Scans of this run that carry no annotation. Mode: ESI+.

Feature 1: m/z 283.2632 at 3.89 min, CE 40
135.0302/4
152.0567/100
153.0408/2
219.7623/3

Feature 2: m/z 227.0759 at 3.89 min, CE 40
55.9352/34
84.0815/3
90.9767/3
116.9662/3
130.9821/12
144.9976/12
149.0599/2
165.9018/3
166.9463/3
167.0700/10
168.9254/6
169.9335/7
177.0552/3
181.9335/5
183.9122/100
184.9708/2
185.0285/11
185.9288/6
186.9362/6
187.0454/6
194.9417/3
196.9212/6
201.9227/50
201.9432/3
203.9388/11
208.9566/3
209.9286/9
211.9066/3
213.9221/13
214.9313/3
217.1212/2
217.1461/10
219.9331/15
227.0757/3

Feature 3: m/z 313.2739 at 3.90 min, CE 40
57.0705/41
71.0861/30
81.0704/22
82.9543/17
85.1015/15
95.0855/26
181.0501/21
268.7726/17
300.9503/33
300.9830/18
313.2721/100

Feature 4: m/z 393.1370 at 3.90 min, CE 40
68.9512/5
86.0967/11
94.9871/5
153.9229/5
185.0038/5
189.7812/4
208.8832/4
216.0384/21
216.0645/24
221.8738/5
279.0262/5
300.9566/13
320.8281/6
393.1367/100

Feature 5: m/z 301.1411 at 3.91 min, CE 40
55.9350/71
258.0530/100
286.0472/61

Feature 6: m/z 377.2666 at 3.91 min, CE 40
106.9930/20
191.1091/24
300.9493/29
300.9814/32
338.7499/22
377.2645/100

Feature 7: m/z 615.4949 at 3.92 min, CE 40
187.1903/18
196.1091/19
213.7759/17
300.9565/43
439.0641/18
615.4900/100

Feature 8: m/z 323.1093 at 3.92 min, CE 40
72.9373/14
179.0097/11
190.8722/15
201.8636/11
208.8835/42
216.2548/100
218.8689/98
219.8703/20
220.8835/11
225.0133/14
226.8939/23
236.8772/12
258.8627/29
276.8735/32
279.1205/12
280.8668/12
282.9293/11
290.8901/13
300.9578/24
308.9008/62
323.1093/41

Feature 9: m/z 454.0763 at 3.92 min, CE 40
138.0246/9
144.9589/10
215.9312/100
247.9948/14
260.1054/10
292.0219/10
300.9748/21
378.0238/21

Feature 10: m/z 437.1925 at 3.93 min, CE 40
109.8625/6
154.9136/7
214.8638/100
218.2255/7
225.9386/8
300.9789/17
437.1905/34

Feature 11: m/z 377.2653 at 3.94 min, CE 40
68.9185/12
152.9409/12
215.2334/45
215.2597/100
275.9907/12
300.9488/35
377.2651/69

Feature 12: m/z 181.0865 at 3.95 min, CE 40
55.9351/44
65.0392/4
71.9299/19
72.9377/21
73.9456/9
74.9534/5
84.9602/9
85.0290/4
89.9403/19
90.9481/20
91.0548/4
91.9405/4
93.0703/4
102.9481/5
104.9640/8
105.9351/100
107.9507/15
116.9848/5
117.9352/10
118.9429/8
123.9455/41
125.9611/7
134.9748/30
135.9454/10
136.9533/6
137.0597/4
149.0238/5
149.0600/4
149.9610/79
152.9855/9
153.1108/4
163.0397/4
163.9764/8
167.9716/35
171.0656/4
181.0892/5

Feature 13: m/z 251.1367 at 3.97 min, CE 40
117.0546/3
136.0616/100
208.8835/2
251.1368/19

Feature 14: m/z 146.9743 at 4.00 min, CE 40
62.3484/90
70.8723/75
85.4989/100
87.3893/82
90.9481/98

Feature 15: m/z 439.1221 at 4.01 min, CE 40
277.0916/10
300.9455/15
300.9771/14
439.1217/100

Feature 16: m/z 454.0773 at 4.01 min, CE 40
213.9937/21
214.0312/20
214.0771/100
214.1105/33
233.9926/26
247.9980/31
268.1213/19
292.0255/19
325.8117/21
351.7522/21
365.7872/18
378.0228/45
385.9656/20

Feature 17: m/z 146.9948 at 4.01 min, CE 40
50.9193/61
56.6789/72
57.8595/75
65.8936/66
69.6332/67
76.5304/73
90.9481/100

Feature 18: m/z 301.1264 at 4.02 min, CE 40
55.9351/9
70.0656/5
165.1650/8
213.8926/100
213.9189/17
230.0593/7
273.0309/7
286.0476/10
294.2450/9

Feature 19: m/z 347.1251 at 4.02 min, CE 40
65.8990/17
98.0457/15
136.0619/95
188.0437/16
215.8028/100
215.8295/57
300.9630/41

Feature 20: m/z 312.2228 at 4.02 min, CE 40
51.0528/26
212.2698/25
215.7685/32
215.8136/78
215.8551/36
300.9626/52
312.2226/100

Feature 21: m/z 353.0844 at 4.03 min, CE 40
120.9193/28
160.8918/23
165.1805/26
219.7623/96
300.9548/26
353.0852/100

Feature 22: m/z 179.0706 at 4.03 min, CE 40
53.9398/3
55.0185/4
55.9351/4
56.9429/7
59.0498/3
72.9378/7
74.9533/14
84.9597/8
88.9689/3
90.9480/26
91.0546/5
102.9481/4
102.9692/15
103.9395/7
104.9638/8
104.9846/10
105.0702/4
118.9427/26
119.0491/8
119.0855/5
121.9500/4
123.0439/4
132.9586/4
132.9793/100
133.0647/6
136.9530/24
137.0595/5
147.0437/13
147.0804/3
147.9659/7
150.9684/4
150.9898/32
152.1068/11
161.0593/9
164.0407/4
165.9762/3

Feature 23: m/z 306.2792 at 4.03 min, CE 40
174.0387/100
175.0428/4
217.0680/4
306.2791/16

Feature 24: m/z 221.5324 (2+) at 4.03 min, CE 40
55.9350/4
58.0658/100
72.9375/3
74.0606/4
90.9480/4
102.9477/2
104.1074/17
105.9345/3
111.0802/3
118.9424/2
121.0645/3
130.0651/7
132.0450/5
148.0760/7
149.9613/2
157.0759/5
158.0601/11
160.0761/6
161.9612/4
163.9765/2
174.9010/3
175.0868/19
175.1482/3
175.9769/4
176.0901/3
192.9112/3
193.1590/3
202.8960/3
203.0811/3
218.9397/4

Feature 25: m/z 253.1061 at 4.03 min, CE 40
55.9352/6
72.9377/2
73.0289/2
84.9598/2
117.0549/2
118.0581/3
136.0618/100
137.0664/81
180.8894/5
183.9124/4
196.9211/2
197.8911/3
201.9241/3
208.8842/4
208.9842/4
210.8848/4
213.9230/8
215.1600/12
215.1868/11
222.8843/5
226.8937/4
238.8795/3

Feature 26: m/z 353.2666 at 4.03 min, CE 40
215.1036/27
215.1407/77
215.1809/79
300.9596/43
353.2642/100

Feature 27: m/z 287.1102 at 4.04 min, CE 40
55.9350/18
70.0657/13
81.0339/14
175.1198/6
213.9229/7
226.8929/7
244.8855/7
261.8893/11
263.9056/9
272.8365/6
287.1095/100

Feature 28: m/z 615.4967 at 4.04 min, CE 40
107.0405/17
300.9132/18
300.9754/29
338.0815/17
615.4904/100

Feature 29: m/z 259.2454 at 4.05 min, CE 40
55.9351/26
59.0319/65
61.0109/18
71.9298/9
72.9377/20
73.0475/45
73.0513/11
75.0265/33
77.0424/40
79.0216/9
84.0814/62
84.9600/17
91.0580/44
93.0367/32
96.0804/10
105.0730/24
147.1195/9
168.9267/10
169.9309/9
183.9121/45
185.9280/12
201.9238/23
202.9124/38
203.9374/11
208.8844/13
213.9228/20
218.8676/12
220.7539/21
220.7798/13
227.9380/32
230.9305/14
241.9550/11
243.1674/10
245.2295/100

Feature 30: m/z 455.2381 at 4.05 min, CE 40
65.9301/12
75.0606/12
79.0675/13
84.0814/100
127.1226/52
166.1098/14
214.0504/60
214.0927/37
214.1332/11
216.9769/12
262.7501/12
293.0319/25
300.9558/24
301.0333/12
322.3350/12
341.2087/15
342.1766/12
342.8961/16
455.2363/18

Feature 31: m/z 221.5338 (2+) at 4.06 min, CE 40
55.9351/3
58.0658/100
72.9376/3
74.0604/4
90.9479/3
104.1074/16
105.9345/4
111.0803/4
130.0650/7
132.0444/4
148.0757/7
149.9609/3
157.0762/5
158.0602/13
160.0755/7
161.9609/4
163.9766/4
174.9014/4
175.0869/19
175.1482/3
175.9769/4
192.9113/3
193.1592/3
203.0824/3
214.0759/13
300.9526/3

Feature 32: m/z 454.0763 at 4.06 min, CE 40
82.1102/49
97.0610/47
138.9740/59
169.9669/52
247.9979/79
292.0277/61
300.9590/100
341.9113/47
378.0206/83

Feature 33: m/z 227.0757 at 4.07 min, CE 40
55.9351/31
90.9770/6
116.9664/2
130.9818/10
143.0022/2
144.9975/12
165.9019/3
167.0697/8
167.9174/3
168.9252/7
169.9334/6
177.0562/2
181.9337/4
183.9122/100
184.9705/4
185.0285/11
185.9278/7
186.9364/5
187.0453/4
196.9200/6
201.9226/48
201.9428/3
203.9387/10
208.8835/2
208.9548/2
209.9283/7
210.1316/3
211.9076/3
212.9648/3
213.9225/11
219.9334/12
227.0765/3

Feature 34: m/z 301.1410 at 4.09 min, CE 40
84.9599/100
165.0209/48
258.0500/76
273.0289/85
286.0464/56

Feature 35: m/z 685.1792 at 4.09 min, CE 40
62.8870/9
82.9614/11
210.2642/12
214.0800/100
214.1062/53
300.9824/23
475.5575/14
685.1813/18

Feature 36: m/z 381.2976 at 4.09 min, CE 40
87.0886/27
214.7919/100
214.8360/56
291.3300/24
300.9742/40
381.2967/82

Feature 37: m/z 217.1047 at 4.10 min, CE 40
55.9352/28
70.9585/9
72.9379/9
84.9381/6
84.9602/11
90.9482/10
96.9382/17
102.9483/14
105.0336/10
114.9485/12
114.9842/19
130.9794/32
132.9588/7
132.9951/10
138.9949/33
148.9898/12
158.9743/100
159.9470/8
160.9173/17
170.9149/18
172.9912/13
173.9986/9
175.9036/6
176.9844/45
177.9560/34
183.9122/72
184.9701/6
185.9287/6
186.9697/10
188.9254/26
192.9128/8
199.9442/16
201.9228/45
202.9636/30
203.9379/12
217.1053/55

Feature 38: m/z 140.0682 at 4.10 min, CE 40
78.2145/100

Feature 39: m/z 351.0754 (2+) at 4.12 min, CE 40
54.6048/17
56.5975/16
72.8040/16
84.2880/19
97.0288/29
98.9751/21
116.1562/20
144.4347/20
162.9038/22
215.1815/64
215.2258/34
215.2713/17
218.8674/20
221.5591/42
221.5807/22
256.0518/100
300.9680/41
305.8610/20
392.6262/18
427.1863/20
443.2345/17

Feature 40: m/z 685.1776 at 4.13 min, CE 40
92.9292/31
300.9488/100
525.9221/33
563.9046/34
685.1788/63

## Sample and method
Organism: Triticum aestivum
Acquired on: Thermo Q Exactive HF-X Orbitrap
This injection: strain: Zhoumai 22; material: grain; method: positive polarity, C18; extract: 80% methanol; cultivar: ZM22; chromatography: Reversed phase; Thermo Hypersil GOLD C18 (100 x 2.1mm, 1.9um)
Dataset: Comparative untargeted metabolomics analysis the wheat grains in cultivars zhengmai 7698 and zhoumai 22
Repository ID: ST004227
